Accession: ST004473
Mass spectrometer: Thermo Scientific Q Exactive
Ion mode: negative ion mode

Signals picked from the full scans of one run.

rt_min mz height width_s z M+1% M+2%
2.69 139.023 3.8e4 75 - - -
2.69 192.030 3.6e4 5 - - -
2.69 171.020 3.5e4 12 - - -
2.69 246.982 3.5e4 10 - - -
2.70 74.024 9.9e4 10 - - -
2.70 309.101 8.0e4 5 - - -
2.70 122.025 6.2e4 8 - - -
2.70 145.051 5.7e4 12 - - -
2.70 171.066 5.3e4 36 - - -
2.70 197.020 5.0e4 11 - - -
2.70 201.067 3.7e4 8 - - -
2.70 246.008 3.7e4 10 - - -
2.70 176.986 3.7e4 8 - - -
2.70 192.067 3.6e4 4 - - -
2.71 131.071 1.3e5 4 - - -
2.71 149.009 8.2e4 7 - - -
2.71 200.093 8.0e4 11 - - -
2.71 105.979 6.6e4 3 - - -
2.71 95.010 5.8e4 7 - - -
2.71 136.016 3.9e4 8 - - -
2.71 149.969 3.6e4 3 - - -
2.72 140.919 4.2e5 15 - - -
2.72 298.943 3.9e5 12 - - -
2.72 165.041 3.9e5 6 - - -
2.72 142.087 3.0e5 5 - - -
2.72 225.062 1.7e5 6 - - -
2.72 199.134 5.9e4 9 - - -
2.72 405.286 5.6e4 6 - - -
2.72 213.052 5.5e4 5 - - -
2.72 181.018 5.5e4 6 - - -
2.72 91.030 5.3e4 8 - - -
2.72 130.060 4.8e4 10 - - -
2.72 143.991 4.6e4 9 - - -
2.72 157.051 3.8e4 31 - - -
2.72 166.040 3.5e4 5 - - -
2.73 190.051 4.1e5 6 1 10 -
2.73 142.917 3.9e5 17 - - -
2.73 169.098 3.8e5 6 - - -
2.73 491.359 2.6e5 6 1 26 -
2.73 218.046 2.2e5 6 1 11 -
2.73 187.098 1.1e5 12 - - -
2.73 146.061 9.6e4 15 - - -
2.73 107.050 7.8e4 11 - - -
2.73 134.025 7.4e4 13 - - -
2.73 155.108 4.5e4 55 - - -
2.73 127.004 4.3e4 7 - - -
2.73 512.289 3.8e4 6 - - -
2.73 217.042 3.8e4 6 - - -
2.73 158.956 3.6e4 18 - - -
2.73 221.987 3.5e4 4 - - -
2.74 196.994 1.1e5 16 - - -
2.74 178.844 6.6e4 16 - - -
2.74 94.951 6.1e4 14 - - -
2.74 110.025 4.7e4 36 - - -
2.74 96.009 4.5e4 28 - - -
2.74 330.862 3.9e4 14 - - -
2.75 182.046 2.2e5 18 - - -
2.75 395.244 1.3e5 5 - - -
2.75 183.005 5.9e4 22 - - -
2.75 278.001 4.0e4 12 - - -
2.75 332.860 4.0e4 11 - - -
2.75 204.971 3.7e4 13 - - -
2.75 254.961 3.5e4 12 - - -
2.76 336.899 1.1e5 16 1 24 -
2.76 114.020 6.1e4 48 - - -
2.76 108.022 5.8e4 9 - - -
2.76 183.066 4.0e4 19 - - -
2.76 177.997 4.0e4 9 - - -
2.76 101.981 3.9e4 14 - - -
2.76 285.207 3.7e4 6 - - -
2.76 194.940 3.5e4 13 - - -
2.77 195.033 7.3e4 6 - - -
2.77 180.842 6.2e4 17 - - -
2.78 167.036 3.8e4 11 - - -
2.79 396.348 3.6e4 13 - - -
2.80 217.062 4.6e4 6 - - -
2.81 122.025 6.3e4 4 - - -
2.81 136.017 4.8e4 13 - - -
2.81 272.883 4.2e4 13 - - -
2.82 78.941 4.8e4 14 - - -
2.83 389.049 8.3e4 6 - - -
2.83 116.051 5.7e4 12 - - -
2.83 143.991 4.9e4 9 - - -
2.83 299.027 3.5e4 8 - - -
2.84 137.987 1.0e5 12 - - -
2.84 94.030 6.7e4 134 - - -
2.84 165.019 6.0e4 13 - - -
2.84 100.004 5.7e4 9 - - -
2.84 128.072 5.7e4 7 - - -
2.84 514.284 5.5e4 6 1 35 -
2.84 401.041 4.2e4 5 - - -
2.85 155.083 5.7e4 7 - - -
2.87 95.010 5.8e4 11 - - -
2.87 339.928 3.9e4 13 - - -
2.88 209.046 1.0e5 5 - - -
2.90 130.060 3.7e4 3 - - -
2.91 248.080 7.5e4 6 - - -
2.91 108.046 5.5e4 11 - - -
2.91 80.894 5.1e4 17 - - -
2.91 78.896 4.4e4 15 - - -
2.93 365.247 3.0e5 4 1 21 30
2.93 393.278 2.5e5 4 1 20 28
2.93 327.077 7.1e4 9 - - -
2.93 251.013 6.8e4 7 - - -
2.93 357.062 6.3e4 6 - - -
2.93 192.067 5.0e4 6 - - -
2.93 183.041 4.1e4 7 - - -
2.93 188.035 4.1e4 27 - - -
2.94 309.102 7.2e4 7 - - -
2.94 206.082 6.2e4 6 - - -
2.94 114.896 4.0e4 6 - - -
2.95 330.919 3.9e5 6 1 22 38
2.95 242.176 1.4e5 5 - - -
2.95 276.932 1.2e5 7 - - -
2.95 195.976 9.9e4 2 - - -
2.95 140.976 8.9e4 2 - - -
2.95 329.923 8.5e4 7 - - -
2.95 252.942 7.5e4 6 - - -
2.95 193.979 7.2e4 2 - - -
2.95 134.944 5.4e4 10 - - -
2.95 278.975 5.3e4 6 - - -
2.95 116.894 4.7e4 4 - - -
2.95 97.965 4.7e4 3 - - -
2.95 259.921 4.0e4 6 - - -
2.95 254.939 3.7e4 4 - - -
2.96 136.878 2.2e5 18 - - -
2.96 71.014 1.7e5 9 - - -
2.96 138.876 1.6e5 5 - - -
2.96 198.954 1.5e5 12 - - -
2.96 70.946 1.5e5 4 - - -
2.96 72.943 1.3e5 4 - - -
2.96 276.978 1.1e5 6 - - -
2.96 142.973 9.8e4 2 - - -
2.96 110.899 6.8e4 7 - - -
2.96 171.056 6.7e4 7 - - -
2.96 222.991 4.0e4 6 - - -
2.97 96.922 2.9e5 10 - - -
2.97 258.921 2.6e5 7 - - -
2.97 172.040 1.6e5 5 1 11 -
2.97 88.004 1.0e5 26 - - -
2.97 108.902 9.7e4 8 - - -
2.97 311.912 7.4e4 8 - - -
2.97 140.873 7.3e4 17 - - -
2.97 92.025 6.7e4 21 - - -
2.97 130.996 6.0e4 7 - - -
2.97 122.025 5.5e4 10 - - -
2.97 195.811 4.8e4 3 - - -
2.97 141.046 4.2e4 5 - - -
2.98 98.967 3.8e5 11 - - -
2.98 312.909 3.4e5 8 1 18 40
2.98 115.004 2.3e5 8 - - -
2.98 132.900 2.3e5 10 - - -
2.98 130.957 2.1e5 7 - - -
2.98 241.031 1.0e5 6 - - -
2.98 128.999 9.4e4 6 - - -
2.98 204.015 8.7e4 5 - - -
2.98 132.954 8.4e4 6 - - -
2.98 300.968 8.3e4 7 - - -
2.98 175.001 8.2e4 7 - - -
2.98 197.808 6.6e4 4 - - -
2.98 257.925 6.5e4 6 - - -
2.98 195.033 6.3e4 5 - - -
2.98 224.068 5.7e4 6 - - -
2.98 149.024 5.6e4 16 - - -
2.98 138.890 4.0e4 9 - - -
2.99 173.004 2.3e5 7 - - -
2.99 152.884 1.8e5 9 - - -
2.99 137.892 1.7e5 10 - - -
2.99 130.015 8.6e4 6 - - -
2.99 155.911 7.7e4 5 - - -
2.99 242.104 6.2e4 6 - - -
2.99 154.881 6.1e4 9 - - -
2.99 166.837 6.1e4 6 - - -
2.99 225.026 5.7e4 6 - - -
2.99 133.014 5.3e4 7 - - -
2.99 157.908 4.4e4 5 - - -
2.99 153.031 4.4e4 13 - - -
3.00 162.842 2.1e5 7 - - -
3.00 164.839 1.9e5 7 - - -
3.00 150.887 1.8e5 9 - - -
3.00 212.929 5.9e4 9 - - -
3.00 80.940 3.6e4 4 - - -
3.01 182.930 1.9e5 5 1 11 42
3.01 252.979 1.2e5 11 - - -
3.01 270.798 9.4e4 7 - - -
3.01 211.931 7.5e4 10 - - -
3.01 166.835 7.2e4 7 - - -
3.01 113.024 6.9e4 26 - - -
3.01 164.838 6.0e4 7 - - -
3.01 293.029 5.2e4 10 - - -
3.01 125.900 4.1e4 23 - - -
3.01 212.839 3.8e4 8 - - -
3.02 250.982 3.5e5 10 - - -
3.02 286.912 2.9e5 12 - - -
3.02 254.882 2.9e5 15 - - -
3.02 232.925 2.7e5 13 - - -
3.02 209.934 2.3e5 11 - - -
3.02 209.949 1.8e5 6 - - -
3.02 268.801 1.4e5 7 - - -
3.02 266.804 8.1e4 7 - - -
3.02 220.971 6.6e4 11 - - -
3.02 130.061 6.0e4 6 - - -
3.02 287.912 4.1e4 12 - - -
3.02 251.981 3.8e4 10 - - -
3.04 74.962 1.6e5 31 - - -
3.04 157.997 9.5e4 12 - - -
3.04 123.902 9.2e4 19 - - -
3.05 158.124 1.3e5 6 - - -
3.05 236.953 5.0e4 21 - - -
3.05 195.906 4.7e4 20 - - -
3.05 132.868 3.6e4 21 - - -
3.06 288.909 1.1e5 13 - - -
3.06 74.024 8.9e4 21 - - -
3.06 76.959 6.9e4 27 - - -
3.06 296.929 4.7e4 14 - - -
3.06 233.924 4.3e4 15 - - -
3.07 252.884 2.7e5 15 - - -
3.07 166.984 1.4e5 22 - - -
3.07 227.087 7.7e4 23 - - -
3.07 189.861 6.5e4 13 - - -
3.07 294.931 4.2e4 14 - - -
3.07 332.860 4.1e4 15 - - -
3.07 191.859 3.5e4 7 - - -
3.08 116.973 2.4e5 23 - - -
3.08 136.893 4.0e4 9 - - -
3.08 217.003 4.0e4 15 - - -
3.08 80.894 3.7e4 10 - - -
3.09 138.876 1.3e5 4 - - -
3.09 118.970 8.1e4 22 - - -
3.09 132.921 4.1e4 17 - - -
3.11 235.954 3.3e5 19 - - -
3.11 158.124 2.7e5 7 - - -
3.11 130.061 7.8e4 21 - - -
3.11 95.010 7.4e4 11 - - -
3.11 130.135 4.1e4 21 - - -
3.11 330.862 4.1e4 15 - - -
3.12 156.991 1.1e5 22 - - -
3.12 198.892 7.1e4 14 - - -
3.12 200.889 4.2e4 16 - - -
3.12 263.097 3.8e4 25 - - -
3.13 157.998 2.5e5 5 - - -
3.13 121.014 5.5e4 37 - - -
3.13 102.056 4.4e4 51 - - -
3.14 138.876 1.3e5 11 - - -
3.15 108.996 3.1e5 23 - - -
3.15 96.977 1.8e5 47 - - -
3.15 196.994 1.2e5 25 - - -
3.16 149.055 6.9e4 40 - - -
3.16 176.984 6.0e4 31 - - -
3.16 114.056 5.7e4 61 - - -
3.16 114.936 4.3e4 5 - - -
3.17 94.951 6.7e4 5 - - -
3.17 313.931 4.2e4 17 - - -
3.18 179.038 3.8e5 78 - - -
3.18 154.948 3.0e5 27 - - -
3.18 181.009 1.0e5 13 - - -
3.18 241.073 7.4e4 24 - - -
3.18 169.017 7.1e4 25 - - -
3.18 278.001 6.1e4 17 - - -
3.18 156.965 5.9e4 22 - - -
3.18 142.996 4.4e4 18 - - -
3.18 173.957 4.2e4 19 - - -
3.18 118.952 3.8e4 23 - - -
3.19 157.997 4.0e5 4 - - -
3.19 100.986 5.8e4 16 - - -
3.19 222.937 4.0e4 12 - - -
3.20 180.926 7.6e4 12 - - -
3.20 96.985 5.2e4 47 - - -
3.20 162.960 4.3e4 10 - - -
3.20 88.978 4.1e4 21 - - -
3.21 157.053 1.1e5 6 - - -
3.21 82.041 3.9e4 38 - - -
3.21 195.089 3.6e4 27 - - -
3.22 94.951 7.8e4 18 - - -
3.22 232.979 5.3e4 13 - - -
3.22 130.040 4.1e4 26 - - -
3.22 136.052 3.7e4 31 - - -
3.23 85.974 4.4e4 17 - - -
3.24 95.010 7.1e4 4 - - -
3.26 144.101 7.7e4 4 - - -
3.26 122.025 4.9e4 30 - - -
3.27 190.087 2.0e5 18 1 13 -
3.27 215.010 6.0e4 52 - - -
3.29 164.043 3.7e4 27 - - -
3.30 87.003 3.9e4 27 - - -
3.31 77.969 3.6e4 49 - - -
3.32 316.880 4.2e4 33 - - -
3.32 131.045 3.5e4 31 - - -
3.33 163.040 3.6e5 21 - - -
3.33 158.090 4.1e4 8 - - -
3.34 132.045 1.3e5 48 - - -
3.34 130.113 3.5e4 31 - - -
3.35 130.019 4.4e4 29 - - -
3.36 215.083 6.2e4 24 - - -
3.36 136.017 3.9e4 13 - - -
3.36 247.120 3.6e4 18 - - -
3.37 156.046 1.2e5 23 - - -
3.38 72.009 4.0e4 64 - - -
3.38 157.077 3.5e4 25 - - -
3.39 159.058 2.7e5 26 1 15 -
3.39 157.053 2.3e5 23 - - -
3.39 144.100 1.9e5 8 - - -
3.39 146.052 7.0e4 18 - - -
3.39 180.067 5.5e4 80 - - -
3.39 257.240 5.4e4 3 - - -
3.39 72.993 4.5e4 36 - - -
3.40 159.129 1.1e5 11 - - -
3.40 188.018 8.8e4 24 - - -
3.40 74.024 7.2e4 5 - - -
3.40 169.041 6.9e4 30 - - -
3.40 95.010 6.8e4 12 - - -
3.41 285.271 1.0e5 15 - - -
3.41 218.082 9.0e4 22 - - -
3.41 297.280 4.2e4 17 - - -
3.42 361.065 7.5e4 14 - - -
3.42 311.296 7.5e4 49 - - -
3.43 188.952 5.8e4 11 - - -
3.43 394.857 3.6e4 23 - - -
3.44 176.072 2.8e5 25 1 12 -
3.45 248.998 1.2e5 14 - - -
3.45 200.047 5.7e4 38 - - -
3.45 190.949 4.4e4 11 - - -
3.46 130.059 1.4e5 22 - - -
3.46 74.024 7.3e4 26 - - -
3.46 145.042 5.8e4 21 - - -
3.47 156.999 6.8e4 70 - - -
3.48 442.333 5.7e4 15 1 36 -
3.49 144.101 1.7e5 5 - - -
3.49 267.233 1.6e5 42 - - -
3.49 143.991 1.4e5 9 - - -
3.49 255.365 1.0e5 4 - - -
3.49 255.105 9.1e4 5 - - -
3.49 96.960 7.7e4 8 - - -
3.49 92.025 5.6e4 18 - - -
3.49 107.036 5.6e4 3 - - -
3.49 94.951 5.0e4 11 - - -
3.51 257.240 1.5e5 6 - - -
3.51 169.077 1.0e5 23 - - -
3.51 283.416 5.9e4 18 - - -
3.51 447.135 4.8e4 15 - - -
3.52 164.035 3.6e5 14 - - -
3.52 225.140 4.4e4 17 - - -
3.52 165.078 4.1e4 31 - - -
3.53 269.249 3.9e5 40 - - -
3.53 146.061 1.1e5 17 - - -
3.54 279.233 2.6e5 43 1 21 -
3.54 143.990 1.7e5 5 - - -
3.54 120.045 8.1e4 11 - - -
3.54 283.112 6.2e4 17 - - -
3.54 425.364 4.3e4 15 - - -
3.55 92.051 1.4e5 12 - - -
3.55 255.102 1.4e5 5 1 17 -
3.55 190.051 4.1e4 8 - - -
3.56 414.302 8.4e4 14 1 38 -
3.56 270.252 7.8e4 20 - - -
3.57 137.987 6.7e4 20 - - -
3.57 87.003 4.4e4 5 - - -
3.57 397.333 4.1e4 29 - - -
3.58 239.202 1.0e5 34 - - -
3.58 315.254 7.8e4 17 - - -
3.58 314.130 6.7e4 25 1 29 -
3.59 143.991 9.8e4 3 - - -
3.61 211.036 5.9e4 23 - - -
3.63 264.009 1.7e5 13 1 12 -
3.63 369.301 4.0e4 25 - - -
3.63 388.878 3.8e4 39 - - -
3.64 236.106 9.6e4 14 - - -
3.64 329.153 6.3e4 14 - - -
3.64 250.055 4.8e4 27 - - -
3.65 181.018 1.0e5 31 - - -
3.65 221.155 7.9e4 18 - - -
3.65 383.317 4.0e4 22 - - -
3.65 136.017 3.8e4 35 - - -
3.67 90.035 4.9e4 19 - - -
3.67 277.181 3.9e4 16 - - -
3.68 249.052 3.5e5 19 - - -
3.68 294.179 9.0e4 17 - - -
3.68 255.364 8.4e4 27 - - -
3.68 255.105 8.1e4 3 - - -
3.68 300.968 5.7e4 39 - - -
3.70 118.030 1.5e5 31 - - -
3.70 152.884 6.8e4 26 - - -
3.72 312.909 2.1e5 38 1 22 -
3.72 331.919 6.9e4 26 - - -
3.73 225.186 1.1e5 29 - - -
3.73 259.921 4.1e4 41 - - -
3.74 143.991 7.2e4 11 - - -
3.74 197.097 3.6e4 51 - - -
3.75 159.001 4.0e4 6 - - -
3.76 276.932 8.8e4 37 - - -
3.76 105.046 4.2e4 77 - - -
3.77 157.996 1.1e5 3 - - -
3.77 314.906 9.0e4 35 - - -
3.77 181.077 7.9e4 13 - - -
3.77 183.066 6.7e4 32 - - -
3.78 158.125 3.5e5 7 - - -
3.78 248.973 1.8e5 77 - - -
3.78 213.186 1.7e5 22 - - -
3.78 148.953 1.4e5 57 - - -
3.78 311.912 5.7e4 28 - - -
